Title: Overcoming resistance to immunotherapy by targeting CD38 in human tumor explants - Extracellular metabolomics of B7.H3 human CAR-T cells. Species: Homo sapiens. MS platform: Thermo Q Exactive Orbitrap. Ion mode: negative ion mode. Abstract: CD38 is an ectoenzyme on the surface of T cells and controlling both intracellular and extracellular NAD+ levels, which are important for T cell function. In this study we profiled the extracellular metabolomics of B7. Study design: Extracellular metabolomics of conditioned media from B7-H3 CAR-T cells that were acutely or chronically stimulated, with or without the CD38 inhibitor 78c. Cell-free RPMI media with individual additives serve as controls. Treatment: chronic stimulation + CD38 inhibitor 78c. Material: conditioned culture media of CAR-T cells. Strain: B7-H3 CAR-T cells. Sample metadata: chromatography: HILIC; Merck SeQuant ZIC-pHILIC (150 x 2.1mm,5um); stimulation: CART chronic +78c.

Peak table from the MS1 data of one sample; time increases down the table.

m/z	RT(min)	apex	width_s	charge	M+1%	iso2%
540.819	17.80	6.7e5	13	-	-	-
951.360	17.80	6.7e5	14	-	-	-
211.952	17.80	5.3e5	30	-	-	-
100.219	17.80	5.0e5	27	-	-	-
222.926	17.80	4.8e5	17	-	-	-
73.727	17.80	3.2e5	8	-	-	-
601.805	17.82	2.3e6	18	-	-	-
228.919	17.82	2.1e6	23	-	-	-
303.908	17.82	2.0e6	23	-	-	-
643.797	17.82	1.7e6	8	-	-	-
296.918	17.82	1.4e6	33	-	-	-
697.107	17.82	1.3e6	18	-	-	-
315.401	17.82	1.2e6	18	-	-	-
294.886	17.82	1.2e6	29	-	-	-
323.904	17.82	1.1e6	23	-	-	-
931.359	17.82	1.1e6	17	-	-	-
356.903	17.82	9.6e5	25	-	-	-
314.918	17.82	6.9e5	31	-	-	-
163.015	17.82	6.5e5	31	-	-	-
674.799	17.82	6.2e5	9	-	-	-
661.783	17.82	4.7e5	7	-	-	-
866.061	17.82	4.6e5	11	-	-	-
378.903	17.82	4.1e5	13	-	-	-
294.920	17.84	1.8e6	30	-	-	-
527.328	17.84	1.3e6	15	-	-	-
655.791	17.84	1.1e6	22	-	-	-
101.989	17.84	1.0e6	25	-	-	-
416.898	17.84	9.1e5	29	-	-	-
188.930	17.84	6.5e5	23	-	-	-
979.680	17.84	6.5e5	13	-	-	-
417.893	17.84	4.9e5	8	-	-	-
162.904	17.84	4.9e5	29	-	-	-
408.882	17.84	4.4e5	8	-	-	-
228.839	17.84	4.3e5	32	-	-	-
162.952	17.86	2.5e6	26	-	-	-
454.351	17.86	1.9e6	19	-	-	-
389.876	17.86	1.4e6	26	-	-	-
754.753	17.86	1.4e6	22	-	-	-
719.430	17.86	1.1e6	11	-	-	-
354.892	17.86	1.1e6	8	-	-	-
822.755	17.86	9.1e5	11	-	-	-
228.916	17.86	8.2e5	11	-	-	-
369.385	17.86	6.5e5	30	-	-	-
85.752	17.86	6.4e5	25	-	-	-
485.853	17.86	6.1e5	23	-	-	-
230.947	17.86	4.9e5	11	-	-	-
845.727	17.88	2.3e6	19	-	-	-
256.926	17.88	1.7e6	32	-	-	-
387.878	17.88	1.5e6	24	-	-	-
171.960	17.88	1.3e6	32	-	-	-
188.956	17.88	1.2e6	29	-	-	-
162.969	17.88	9.5e5	33	-	-	-
759.761	17.88	7.9e5	21	-	-	-
122.963	17.88	6.6e5	17	-	-	-
186.972	17.88	5.8e5	32	-	-	-
85.029	17.88	4.3e5	13	-	-	-
124.001	17.90	1.9e6	36	-	-	-
82.975	17.90	7.5e5	15	-	-	-
162.983	17.90	2.8e5	15	-	-	-
162.953	17.92	2.1e6	13	-	-	-
768.742	17.92	4.5e5	6	-	-	-
906.195	17.92	2.9e5	8	-	-	-
162.954	17.94	1.2e6	9	-	-	-
865.374	17.94	8.1e5	7	-	-	-
795.065	17.94	4.6e5	5	-	-	-
91.740	17.94	3.1e5	11	-	-	-
168.973	17.94	2.9e5	7	-	-	-
852.716	17.96	1.9e6	24	-	-	-
885.696	17.96	1.5e6	8	-	-	-
794.730	17.96	1.0e6	10	-	-	-
724.086	17.96	8.9e5	6	-	-	-
843.387	17.96	7.1e5	6	-	-	-
737.418	17.96	6.2e5	7	-	-	-
900.694	17.96	5.7e5	6	-	-	-
568.302	17.96	5.0e5	8	-	-	-
162.965	17.97	1.6e6	37	-	-	-
621.286	17.97	1.1e6	8	2	86	-
808.062	17.97	8.6e5	6	-	-	-
759.410	17.97	8.2e5	9	-	-	-
674.270	17.97	7.8e5	10	-	-	-
800.231	17.97	7.6e5	6	2	53	-
835.375	17.97	6.9e5	5	-	-	-
142.982	17.97	3.4e5	17	-	-	-
779.732	17.99	2.7e6	8	1	19	-
799.728	17.99	2.2e6	8	1	18	-
587.797	17.99	2.2e6	9	1	25	-
832.713	17.99	1.6e6	10	-	-	-
905.692	17.99	1.3e6	7	-	-	-
727.249	17.99	1.0e6	5	2	56	-
958.677	17.99	9.2e5	11	-	-	-
641.282	17.99	6.7e5	5	2	119	-
554.812	17.99	4.8e5	5	-	-	-
708.757	17.99	4.7e5	7	-	-	-
649.268	17.99	3.9e5	8	-	-	-
372.893	17.99	3.5e5	9	-	-	-
266.928	17.99	3.4e5	17	-	-	-
461.836	18.01	2.4e6	8	-	-	-
754.733	18.01	1.6e6	6	-	-	-
668.763	18.01	1.4e6	8	-	-	-
409.356	18.01	1.4e6	10	-	-	-
